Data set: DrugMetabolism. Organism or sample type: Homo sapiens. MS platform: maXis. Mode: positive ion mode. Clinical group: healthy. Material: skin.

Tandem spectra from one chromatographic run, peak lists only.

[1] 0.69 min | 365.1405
{"peak_list": [[89.054, 6], [95.027, 6], [210.980, 7], [213.004, 9], [231.054, 6], [254.009, 6], [262.994, 7], [323.110, 9], [334.921, 6], [365.137, 100]]}

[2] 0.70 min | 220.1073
{"peak_list": [[152.024, 11], [167.017, 9], [173.994, 10], [175.083, 15], [176.117, 100], [177.120, 18], [185.093, 9], [208.999, 11], [218.175, 10], [220.104, 11]]}

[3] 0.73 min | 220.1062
{"peak_list": [[127.080, 6], [133.972, 7], [134.970, 8], [163.017, 8], [167.021, 9], [172.924, 6], [176.117, 100], [185.061, 8], [185.078, 9], [220.104, 21]]}

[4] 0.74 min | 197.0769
{"peak_list": [[100.941, 4], [106.065, 4], [133.003, 5], [137.069, 6], [141.053, 5], [151.034, 9], [152.079, 5], [178.127, 5], [180.965, 5], [197.077, 100]]}

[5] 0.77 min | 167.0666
{"peak_list": [[84.954, 30], [106.029, 9], [120.080, 9], [124.047, 8], [139.091, 9], [143.994, 24], [145.012, 9], [151.040, 14], [162.008, 11], [167.067, 100]]}

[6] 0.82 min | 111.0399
{"peak_list": [[86.999, 17], [95.979, 4], [96.007, 13], [96.032, 4], [99.012, 10], [107.008, 10], [111.040, 100]]}

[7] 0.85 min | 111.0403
{"peak_list": [[87.000, 13], [96.006, 8], [108.036, 6], [111.041, 100]]}

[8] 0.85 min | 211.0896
{"peak_list": [[105.029, 31], [147.042, 11], [147.060, 9], [149.026, 9], [149.057, 100], [150.059, 32], [170.961, 11], [175.061, 9], [192.105, 9], [193.093, 10]]}

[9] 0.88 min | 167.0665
{"peak_list": [[84.952, 20], [94.036, 9], [125.981, 25], [126.075, 8], [127.988, 10], [145.015, 14], [147.029, 17], [148.035, 16], [163.027, 11], [167.068, 100]]}

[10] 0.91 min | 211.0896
{"peak_list": [[105.030, 47], [132.045, 7], [149.057, 100], [150.060, 16], [153.016, 7], [165.017, 8], [168.942, 10], [170.910, 9], [194.987, 9], [211.092, 39]]}

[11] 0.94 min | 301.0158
{"peak_list": [[173.046, 8], [186.087, 23], [187.094, 12], [213.056, 10], [221.057, 100], [222.057, 21], [223.056, 56], [273.014, 9], [299.153, 13], [301.017, 10]]}

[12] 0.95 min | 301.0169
{"peak_list": [[185.083, 12], [186.087, 22], [204.036, 4], [205.038, 4], [221.058, 100], [222.060, 15], [223.057, 32], [285.029, 4], [299.133, 4], [301.017, 27]]}

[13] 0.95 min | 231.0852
{"peak_list": [[128.066, 54], [163.025, 61], [166.081, 96], [176.976, 89], [187.027, 59], [193.995, 100], [204.956, 85], [204.981, 56], [221.065, 74], [228.964, 70]]}

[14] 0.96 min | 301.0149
{"peak_list": [[157.082, 3], [185.080, 6], [186.089, 19], [187.091, 5], [221.058, 100], [222.063, 16], [223.056, 26], [283.028, 3], [301.016, 16]]}

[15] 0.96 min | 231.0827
{"peak_list": [[105.029, 30], [113.959, 35], [140.068, 44], [168.959, 51], [168.991, 30], [192.846, 45], [195.942, 49], [202.996, 44], [205.990, 32], [231.082, 100]]}

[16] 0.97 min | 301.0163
{"peak_list": [[140.081, 4], [157.082, 17], [185.081, 9], [186.090, 12], [187.113, 3], [204.032, 8], [221.058, 100], [222.062, 7], [223.056, 20], [301.017, 5]]}

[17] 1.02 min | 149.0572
{"peak_list": [[77.032, 5], [79.050, 5], [105.031, 11], [107.011, 4], [121.962, 6], [132.005, 13], [143.076, 6], [149.054, 100]]}

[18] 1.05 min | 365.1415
{"peak_list": [[115.033, 32], [185.987, 30], [208.991, 33], [233.080, 100], [237.058, 34], [241.230, 33], [267.132, 29], [292.933, 49], [338.378, 34], [363.042, 34]]}

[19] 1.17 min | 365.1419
{"peak_list": [[164.977, 9], [181.038, 7], [181.079, 18], [228.018, 10], [237.001, 7], [245.008, 7], [261.105, 8], [262.012, 9], [301.005, 8], [365.141, 100]]}

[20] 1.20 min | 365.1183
{"peak_list": [[137.059, 71], [171.876, 61], [181.086, 61], [209.077, 100], [233.086, 71], [256.991, 78], [265.021, 63], [267.040, 68], [290.881, 76], [356.876, 68]]}

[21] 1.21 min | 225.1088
{"peak_list": [[159.965, 18], [161.972, 10], [171.962, 10], [177.087, 9], [182.971, 8], [193.010, 8], [196.078, 7], [206.078, 34], [207.071, 7], [225.111, 100]]}

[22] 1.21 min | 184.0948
{"peak_list": [[90.944, 26], [98.056, 15], [99.945, 14], [113.958, 10], [131.972, 10], [141.955, 52], [149.063, 9], [159.969, 100], [177.979, 22], [184.097, 24]]}

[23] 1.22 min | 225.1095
{"peak_list": [[120.000, 9], [126.952, 9], [139.036, 9], [154.960, 9], [159.966, 29], [180.112, 9], [204.088, 9], [206.078, 47], [207.032, 9], [225.110, 100]]}

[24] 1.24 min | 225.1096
{"peak_list": [[95.043, 8], [99.042, 7], [125.100, 10], [143.953, 7], [159.971, 13], [187.094, 8], [191.127, 9], [206.077, 28], [223.058, 10], [225.109, 100]]}

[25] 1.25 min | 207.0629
{"peak_list": [[83.043, 9], [105.064, 5], [116.962, 8], [122.095, 9], [154.957, 7], [161.056, 9], [162.965, 7], [197.009, 5], [202.980, 5], [207.062, 100]]}

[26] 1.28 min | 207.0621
{"peak_list": [[122.093, 6], [124.997, 7], [141.029, 11], [141.955, 8], [160.982, 5], [163.078, 10], [181.018, 7], [189.074, 9], [193.978, 9], [207.062, 100]]}

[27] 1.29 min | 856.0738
{"peak_list": [[205.041, 4], [233.075, 12], [234.078, 8], [235.057, 100], [241.060, 5], [622.020, 7], [635.857, 5], [644.006, 37], [645.011, 9], [674.983, 7]]}

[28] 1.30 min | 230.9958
{"peak_list": [[95.041, 86], [113.056, 100], [139.077, 56], [160.003, 47], [173.048, 54], [178.994, 46], [195.037, 60], [213.067, 44], [226.047, 68], [230.997, 46]]}

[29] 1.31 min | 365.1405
{"peak_list": [[85.062, 9], [167.062, 8], [183.046, 7], [193.046, 8], [193.125, 7], [205.094, 11], [235.063, 12], [265.980, 13], [322.965, 9], [365.138, 100]]}

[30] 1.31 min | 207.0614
{"peak_list": [[87.089, 6], [122.092, 16], [147.066, 7], [159.088, 6], [165.011, 4], [171.062, 6], [176.017, 5], [189.074, 14], [190.069, 4], [207.063, 100]]}

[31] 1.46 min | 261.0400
{"peak_list": [[97.068, 57], [143.104, 100], [144.105, 63], [145.020, 42], [158.997, 77], [205.015, 62], [219.037, 57], [221.014, 42], [231.010, 52], [243.031, 73]]}

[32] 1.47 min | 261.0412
{"peak_list": [[83.031, 15], [85.062, 19], [98.982, 18], [125.096, 41], [143.105, 100], [158.971, 27], [170.974, 18], [180.091, 71], [218.074, 17], [243.032, 28]]}

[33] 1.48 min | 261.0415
{"peak_list": [[125.091, 20], [143.103, 100], [144.106, 10], [171.082, 29], [180.087, 37], [199.063, 17], [201.991, 13], [235.080, 9], [243.034, 32], [261.040, 27]]}

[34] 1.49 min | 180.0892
{"peak_list": [[125.092, 8], [128.054, 4], [139.958, 5], [142.066, 5], [159.082, 4], [162.079, 8], [164.081, 5], [166.054, 4], [171.084, 100], [180.089, 56]]}

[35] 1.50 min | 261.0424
{"peak_list": [[104.955, 8], [125.092, 28], [143.106, 71], [144.057, 9], [144.107, 8], [171.079, 20], [180.089, 100], [231.043, 12], [243.031, 44], [261.042, 16]]}

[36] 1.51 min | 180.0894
{"peak_list": [[143.106, 4], [162.079, 6], [171.084, 100], [172.083, 3], [180.089, 57]]}

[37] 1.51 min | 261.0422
{"peak_list": [[125.094, 24], [143.103, 47], [144.108, 10], [171.082, 30], [180.090, 100], [181.090, 10], [199.064, 6], [215.037, 5], [217.076, 12], [243.029, 12]]}

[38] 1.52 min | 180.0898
{"peak_list": [[134.968, 3], [139.010, 3], [143.103, 8], [144.059, 6], [162.077, 12], [171.084, 100], [172.090, 4], [180.090, 71]]}

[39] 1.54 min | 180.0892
{"peak_list": [[143.103, 7], [157.972, 5], [162.078, 16], [171.083, 100], [172.085, 5], [180.088, 74]]}

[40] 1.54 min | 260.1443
{"peak_list": [[107.084, 6], [125.094, 9], [143.103, 35], [171.084, 56], [180.089, 100], [199.063, 8], [201.994, 6], [217.073, 8], [242.022, 7], [243.029, 15]]}

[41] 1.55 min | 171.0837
{"peak_list": [[83.044, 7], [95.084, 7], [125.093, 21], [143.041, 10], [144.059, 8], [152.045, 7], [154.092, 7], [159.048, 11], [163.093, 18], [171.084, 100]]}

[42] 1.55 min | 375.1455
{"peak_list": [[183.096, 22], [215.038, 31], [227.067, 12], [233.047, 35], [271.056, 10], [298.088, 44], [321.110, 23], [322.117, 20], [339.124, 100], [340.127, 18]]}

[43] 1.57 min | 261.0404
{"peak_list": [[97.095, 15], [125.092, 16], [132.955, 11], [143.105, 100], [144.109, 22], [162.081, 23], [171.086, 36], [180.089, 65], [217.076, 14], [243.032, 34]]}

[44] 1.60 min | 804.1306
{"peak_list": [[183.097, 100], [184.100, 15], [411.056, 3], [599.385, 3], [644.018, 13]]}

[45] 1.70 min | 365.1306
{"peak_list": [[167.104, 8], [208.861, 9], [229.048, 9], [243.092, 10], [243.757, 7], [272.057, 8], [290.985, 7], [321.844, 7], [337.988, 7], [365.135, 100]]}

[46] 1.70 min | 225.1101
{"peak_list": [[83.007, 7], [159.961, 11], [163.943, 8], [182.964, 10], [183.913, 7], [194.040, 8], [203.935, 10], [206.881, 8], [211.917, 11], [225.109, 100]]}

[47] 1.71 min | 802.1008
{"peak_list": [[181.080, 100], [182.088, 5], [183.096, 77], [434.001, 6], [468.452, 6], [568.982, 5], [579.944, 5], [644.008, 24], [743.518, 9], [782.688, 6]]}

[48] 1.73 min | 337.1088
{"peak_list": [[155.106, 2], [177.087, 2], [179.070, 3], [181.080, 43], [182.083, 2], [183.089, 2], [289.960, 2], [311.057, 5], [335.289, 2], [337.105, 100]]}

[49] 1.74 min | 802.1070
{"peak_list": [[115.136, 4], [181.082, 100], [182.082, 8], [182.098, 10], [183.099, 27], [512.438, 4], [548.470, 4], [622.039, 5], [644.020, 6], [726.001, 3]]}

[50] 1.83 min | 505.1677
{"peak_list": [[177.000, 9], [181.078, 9], [303.987, 9], [326.906, 11], [356.098, 9], [371.060, 10], [388.079, 10], [400.058, 8], [411.452, 9], [505.170, 100]]}

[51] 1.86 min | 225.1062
{"peak_list": [[95.046, 9], [105.027, 8], [154.931, 7], [155.974, 8], [159.967, 11], [166.025, 8], [168.926, 7], [182.942, 8], [203.054, 7], [225.109, 100]]}

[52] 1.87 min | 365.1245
{"peak_list": [[85.062, 76], [105.031, 46], [145.085, 100], [200.864, 52], [230.120, 46], [298.049, 50], [312.021, 58], [339.993, 56], [347.006, 50], [361.100, 52]]}

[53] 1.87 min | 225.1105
{"peak_list": [[91.046, 4], [141.953, 7], [159.971, 6], [175.051, 4], [176.041, 4], [184.965, 10], [184.986, 6], [203.023, 5], [203.064, 11], [225.108, 100]]}

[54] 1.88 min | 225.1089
{"peak_list": [[121.080, 10], [135.087, 11], [141.953, 19], [149.056, 10], [155.014, 13], [161.967, 12], [183.066, 13], [203.060, 22], [209.143, 11], [225.110, 100]]}

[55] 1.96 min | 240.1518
{"peak_list": [[89.055, 100], [93.994, 8], [107.069, 15], [133.082, 76], [163.075, 12], [177.119, 11], [193.046, 8], [195.031, 13], [221.079, 12], [240.149, 10]]}

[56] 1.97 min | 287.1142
{"peak_list": [[121.036, 7], [151.079, 7], [166.073, 6], [197.082, 13], [235.131, 7], [237.022, 7], [241.164, 7], [265.912, 8], [285.130, 7], [287.113, 100]]}

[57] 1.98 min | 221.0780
{"peak_list": [[111.079, 7], [178.022, 7], [179.070, 7], [179.112, 8], [186.071, 8], [196.917, 6], [202.880, 12], [203.053, 8], [214.928, 9], [221.078, 100]]}

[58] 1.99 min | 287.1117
{"peak_list": [[113.058, 50], [127.034, 70], [165.051, 50], [182.875, 55], [222.966, 71], [226.958, 100], [234.979, 45], [253.085, 64], [256.049, 45], [285.072, 59]]}

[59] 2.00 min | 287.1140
{"peak_list": [[97.009, 7], [102.941, 7], [127.037, 9], [137.098, 7], [197.091, 8], [226.096, 11], [246.161, 8], [257.029, 7], [285.164, 23], [287.113, 100]]}

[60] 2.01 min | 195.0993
{"peak_list": [[109.066, 9], [113.961, 11], [135.043, 11], [145.048, 8], [147.117, 7], [149.095, 8], [153.028, 8], [172.980, 7], [179.069, 13], [195.101, 100]]}

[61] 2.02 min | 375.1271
{"peak_list": [[156.139, 8], [164.116, 8], [173.046, 8], [224.075, 9], [277.051, 7], [313.138, 12], [345.198, 8], [353.158, 9], [357.114, 9], [375.125, 100]]}

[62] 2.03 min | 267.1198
{"peak_list": [[132.074, 8], [140.939, 8], [193.126, 7], [207.077, 8], [210.884, 7], [228.031, 8], [232.074, 8], [236.149, 7], [265.100, 10], [267.119, 100]]}

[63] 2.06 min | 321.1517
{"peak_list": [[93.069, 3], [160.076, 3], [212.088, 3], [245.019, 3], [271.084, 4], [303.142, 45], [304.144, 5], [304.947, 3], [319.129, 4], [321.152, 100]]}

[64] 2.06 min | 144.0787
{"peak_list": [[84.957, 7], [85.053, 4], [116.969, 7], [121.963, 28], [123.043, 6], [125.056, 4], [127.034, 6], [127.149, 5], [133.014, 7], [144.077, 100]]}

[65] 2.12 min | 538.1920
{"peak_list": [[151.040, 4], [223.087, 4], [225.079, 4], [283.153, 4], [303.086, 100], [304.087, 19], [337.104, 79], [338.110, 13], [435.128, 17], [538.188, 7]]}

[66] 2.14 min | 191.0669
{"peak_list": [[75.040, 10], [115.070, 17], [144.101, 13], [145.079, 7], [159.065, 10], [163.003, 8], [167.972, 7], [168.047, 13], [172.105, 7], [191.066, 100]]}

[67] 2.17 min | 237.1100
{"peak_list": [[127.006, 4], [160.056, 5], [163.074, 15], [180.061, 5], [183.908, 7], [192.064, 6], [195.912, 5], [204.071, 4], [213.911, 5], [237.110, 100]]}

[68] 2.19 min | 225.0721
{"peak_list": [[127.107, 10], [150.066, 19], [151.067, 17], [159.066, 11], [159.958, 14], [173.128, 15], [189.143, 12], [200.970, 15], [203.063, 10], [225.074, 100]]}

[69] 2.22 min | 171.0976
{"peak_list": [[116.026, 7], [125.095, 7], [138.039, 8], [151.081, 13], [152.075, 8], [153.097, 8], [155.095, 10], [159.029, 7], [169.016, 10], [171.097, 100]]}

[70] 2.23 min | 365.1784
{"peak_list": [[153.051, 11], [185.080, 67], [219.017, 9], [285.080, 13], [294.085, 17], [313.057, 10], [325.057, 6], [347.168, 43], [363.159, 10], [365.180, 100]]}

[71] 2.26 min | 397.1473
{"peak_list": [[185.078, 5], [197.082, 4], [197.120, 4], [234.085, 11], [235.096, 4], [251.144, 4], [299.100, 5], [309.122, 5], [378.239, 4], [397.147, 100]]}

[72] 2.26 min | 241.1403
{"peak_list": [[128.025, 8], [152.013, 8], [183.068, 9], [185.082, 17], [201.034, 9], [210.029, 11], [219.034, 10], [225.147, 9], [234.990, 8], [241.142, 100]]}

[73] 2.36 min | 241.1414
{"peak_list": [[105.066, 3], [126.052, 23], [165.093, 3], [177.119, 3], [181.127, 3], [192.088, 2], [196.786, 2], [222.073, 4], [223.134, 5], [241.141, 100]]}

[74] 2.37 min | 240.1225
{"peak_list": [[105.029, 3], [126.052, 27], [139.073, 3], [163.073, 4], [174.965, 6], [177.096, 2], [207.136, 7], [223.084, 2], [223.103, 5], [240.122, 100]]}

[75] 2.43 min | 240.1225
{"peak_list": [[126.052, 11], [150.059, 3], [163.070, 13], [189.029, 4], [205.120, 7], [221.115, 4], [223.134, 10], [228.059, 4], [230.067, 5], [240.124, 100]]}

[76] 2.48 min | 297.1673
{"peak_list": [[141.087, 4], [167.069, 6], [243.027, 3], [264.057, 3], [279.063, 4], [279.117, 4], [279.169, 4], [281.172, 3], [295.136, 4], [297.168, 100]]}

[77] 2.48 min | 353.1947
{"peak_list": [[169.047, 6], [208.077, 6], [221.077, 6], [231.097, 5], [296.138, 6], [327.074, 6], [337.161, 7], [351.173, 33], [351.221, 12], [353.193, 100]]}

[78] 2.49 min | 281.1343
{"peak_list": [[144.092, 3], [189.041, 4], [190.069, 3], [210.049, 3], [225.105, 3], [251.080, 3], [262.925, 3], [265.142, 29], [279.113, 6], [281.137, 100]]}

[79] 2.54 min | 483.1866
{"peak_list": [[145.047, 34], [205.084, 100], [207.102, 85], [219.103, 27], [249.109, 12], [257.114, 15], [285.110, 15], [303.128, 56], [321.138, 17], [481.259, 56]]}

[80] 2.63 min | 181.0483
{"peak_list": [[90.942, 6], [121.058, 4], [131.965, 3], [141.956, 6], [150.059, 3], [157.975, 8], [159.069, 4], [159.971, 9], [177.977, 5], [181.048, 100]]}

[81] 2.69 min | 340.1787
{"peak_list": [[153.091, 3], [208.074, 3], [239.123, 3], [240.081, 3], [267.154, 6], [306.188, 3], [323.089, 3], [323.195, 3], [338.172, 7], [340.178, 100]]}

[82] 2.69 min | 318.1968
{"peak_list": [[80.049, 38], [89.057, 53], [133.081, 61], [167.070, 39], [177.110, 39], [231.076, 33], [240.083, 100], [249.087, 31], [267.090, 45], [297.099, 76]]}

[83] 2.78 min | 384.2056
{"peak_list": [[89.056, 14], [133.084, 28], [155.098, 19], [167.073, 12], [177.113, 16], [221.147, 13], [223.129, 11], [382.185, 20], [382.229, 11], [384.203, 100]]}

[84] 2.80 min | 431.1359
{"peak_list": [[225.019, 11], [243.031, 17], [261.042, 100], [262.045, 14], [279.053, 16], [412.120, 11], [413.124, 24], [414.129, 6], [429.150, 15], [431.135, 87]]}

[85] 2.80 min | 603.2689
{"peak_list": [[227.058, 5], [245.069, 12], [263.079, 11], [415.164, 100], [416.169, 19], [417.167, 4], [433.176, 4]]}

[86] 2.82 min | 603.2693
{"peak_list": [[227.053, 6], [245.069, 15], [263.081, 8], [291.124, 4], [415.164, 100], [416.167, 18], [417.168, 5], [433.174, 5]]}

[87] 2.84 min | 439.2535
{"peak_list": [[89.054, 87], [133.084, 71], [144.076, 51], [166.090, 36], [177.113, 54], [188.102, 48], [210.113, 28], [221.139, 26], [232.127, 29], [437.249, 100]]}

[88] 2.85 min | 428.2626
{"peak_list": [[89.055, 93], [102.064, 28], [131.062, 14], [133.083, 100], [155.098, 21], [177.111, 78], [181.047, 16], [199.124, 34], [265.140, 37], [426.250, 17]]}

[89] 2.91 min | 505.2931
{"peak_list": [[89.055, 93], [133.084, 83], [144.073, 84], [166.089, 92], [177.111, 93], [188.102, 100], [210.116, 68], [221.138, 47], [232.128, 30], [254.140, 22]]}

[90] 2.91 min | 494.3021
{"peak_list": [[87.039, 20], [89.055, 76], [133.083, 100], [155.096, 38], [177.111, 65], [199.122, 34], [221.139, 26], [233.080, 18], [282.138, 22], [283.152, 34]]}

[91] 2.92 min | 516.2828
{"peak_list": [[133.099, 39], [135.114, 18], [137.093, 23], [145.047, 18], [175.148, 12], [191.143, 100], [193.159, 20], [209.153, 35], [211.168, 81], [516.282, 91]]}

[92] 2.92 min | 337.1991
{"peak_list": [[230.070, 100], [231.075, 11], [234.096, 8], [267.055, 9], [277.109, 5], [285.071, 7], [303.161, 5], [335.145, 7], [335.192, 19], [337.198, 92]]}

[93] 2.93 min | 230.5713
{"peak_list": [[105.030, 100], [149.057, 27], [150.062, 17], [160.990, 12], [163.026, 22], [179.000, 25], [181.036, 14], [197.012, 46], [207.052, 21], [215.024, 33]]}

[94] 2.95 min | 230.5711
{"peak_list": [[105.030, 100], [149.057, 22], [150.062, 13], [160.989, 14], [163.025, 17], [179.000, 25], [197.011, 40], [207.053, 18], [215.022, 34], [225.064, 16]]}

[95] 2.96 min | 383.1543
{"peak_list": [[99.039, 14], [193.157, 13], [205.124, 10], [247.077, 13], [267.199, 10], [278.105, 37], [279.112, 12], [363.177, 13], [366.144, 12], [381.223, 100]]}

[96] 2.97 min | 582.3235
{"peak_list": [[89.054, 2], [133.085, 2], [166.087, 4], [351.184, 2], [351.212, 2], [579.313, 9], [579.812, 4], [579.844, 5], [580.341, 7], [582.322, 100]]}

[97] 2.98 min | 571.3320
{"peak_list": [[89.055, 100], [133.084, 56], [166.087, 60], [177.111, 40], [188.102, 33], [232.128, 47], [254.142, 35], [365.142, 28], [568.296, 31], [569.289, 21]]}

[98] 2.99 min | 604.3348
{"peak_list": [[133.087, 3], [144.074, 3], [166.089, 3], [177.111, 2], [210.113, 3], [335.184, 4], [593.358, 3], [601.327, 4], [601.832, 3], [604.336, 100]]}

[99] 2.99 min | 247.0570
{"peak_list": [[120.981, 7], [160.034, 8], [172.094, 8], [186.044, 25], [191.062, 9], [200.099, 9], [210.121, 7], [217.088, 7], [227.109, 20], [247.057, 100]]}

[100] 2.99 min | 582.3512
{"peak_list": [[89.055, 47], [124.077, 30], [133.083, 100], [146.091, 30], [155.096, 23], [177.111, 72], [199.122, 28], [243.156, 22], [265.162, 19], [571.334, 17]]}

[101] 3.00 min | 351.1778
{"peak_list": [[235.094, 70], [236.096, 11], [277.105, 8], [293.134, 27], [294.143, 6], [333.204, 8], [349.110, 4], [349.159, 18], [349.200, 26], [351.178, 100]]}

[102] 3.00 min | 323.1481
{"peak_list": [[184.077, 9], [227.139, 6], [270.172, 7], [276.169, 6], [305.180, 7], [306.208, 6], [307.202, 7], [321.132, 9], [321.166, 18], [323.150, 100]]}

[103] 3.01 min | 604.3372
{"peak_list": [[89.056, 21], [133.083, 66], [155.097, 19], [177.112, 35], [221.136, 17], [265.164, 12], [335.185, 14], [351.177, 15], [351.214, 14], [604.337, 100]]}

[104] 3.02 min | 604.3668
{"peak_list": [[89.054, 35], [102.063, 24], [133.083, 52], [149.058, 18], [177.106, 58], [243.149, 19], [277.103, 100], [323.197, 21], [351.215, 26], [601.280, 18]]}

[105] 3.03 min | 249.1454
{"peak_list": [[81.065, 6], [105.028, 6], [193.107, 4], [223.112, 5], [226.118, 4], [233.117, 4], [237.100, 4], [239.096, 4], [239.123, 4], [249.146, 100]]}

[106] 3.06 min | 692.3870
{"peak_list": [[144.072, 8], [165.088, 9], [166.089, 9], [351.211, 6], [363.175, 7], [367.215, 6], [377.198, 6], [492.351, 7], [615.624, 5], [692.387, 100]]}

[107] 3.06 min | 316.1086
{"peak_list": [[105.033, 12], [149.058, 100], [188.068, 21], [211.128, 10], [237.154, 12], [240.080, 10], [250.091, 15], [259.087, 15], [293.154, 10], [296.189, 10]]}

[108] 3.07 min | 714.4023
{"peak_list": [[133.083, 8], [254.146, 6], [339.189, 5], [351.216, 7], [684.251, 5], [711.409, 7], [711.908, 9], [712.322, 8], [712.415, 8], [714.400, 100]]}

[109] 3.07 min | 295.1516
{"peak_list": [[95.043, 5], [123.080, 6], [137.098, 7], [215.019, 7], [243.168, 6], [251.104, 6], [265.090, 5], [275.200, 6], [293.173, 17], [295.153, 100]]}

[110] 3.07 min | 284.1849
{"peak_list": [[99.077, 11], [139.111, 11], [156.009, 13], [209.072, 11], [226.138, 8], [237.062, 11], [264.095, 9], [266.168, 10], [267.120, 11], [284.186, 100]]}

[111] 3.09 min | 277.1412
{"peak_list": [[103.061, 6], [123.038, 8], [137.036, 8], [177.154, 8], [217.077, 7], [234.194, 8], [251.012, 7], [255.117, 7], [259.077, 7], [277.141, 100]]}

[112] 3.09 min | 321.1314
{"peak_list": [[109.061, 2], [155.105, 3], [226.123, 3], [233.115, 3], [237.152, 3], [243.143, 3], [277.091, 2], [319.114, 20], [319.150, 10], [321.132, 100]]}

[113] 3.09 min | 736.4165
{"peak_list": [[83.045, 17], [124.077, 15], [157.099, 17], [355.095, 11], [435.230, 13], [436.233, 12], [651.378, 11], [733.925, 18], [734.432, 11], [736.419, 100]]}

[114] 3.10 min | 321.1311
{"peak_list": [[109.100, 6], [216.090, 5], [229.075, 8], [247.084, 10], [251.048, 6], [281.007, 6], [295.135, 5], [319.119, 16], [319.143, 10], [321.131, 100]]}

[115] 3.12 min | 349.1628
{"peak_list": [[161.114, 4], [233.086, 4], [259.087, 5], [289.181, 4], [315.157, 7], [315.202, 4], [331.187, 5], [347.142, 5], [347.185, 18], [349.163, 100]]}

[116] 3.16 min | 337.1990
{"peak_list": [[97.026, 2], [182.976, 1], [257.113, 1], [269.004, 2], [279.126, 2], [303.189, 1], [319.195, 1], [321.134, 1], [335.185, 25], [337.198, 100]]}

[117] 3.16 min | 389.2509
{"peak_list": [[161.056, 3], [165.056, 5], [215.075, 3], [224.103, 3], [235.130, 6], [275.203, 3], [305.086, 3], [387.167, 4], [387.233, 4], [389.250, 100]]}

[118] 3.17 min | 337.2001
{"peak_list": [[132.095, 1], [137.058, 1], [179.108, 1], [221.079, 1], [265.139, 2], [298.044, 1], [319.191, 1], [335.075, 1], [335.184, 17], [337.198, 100]]}
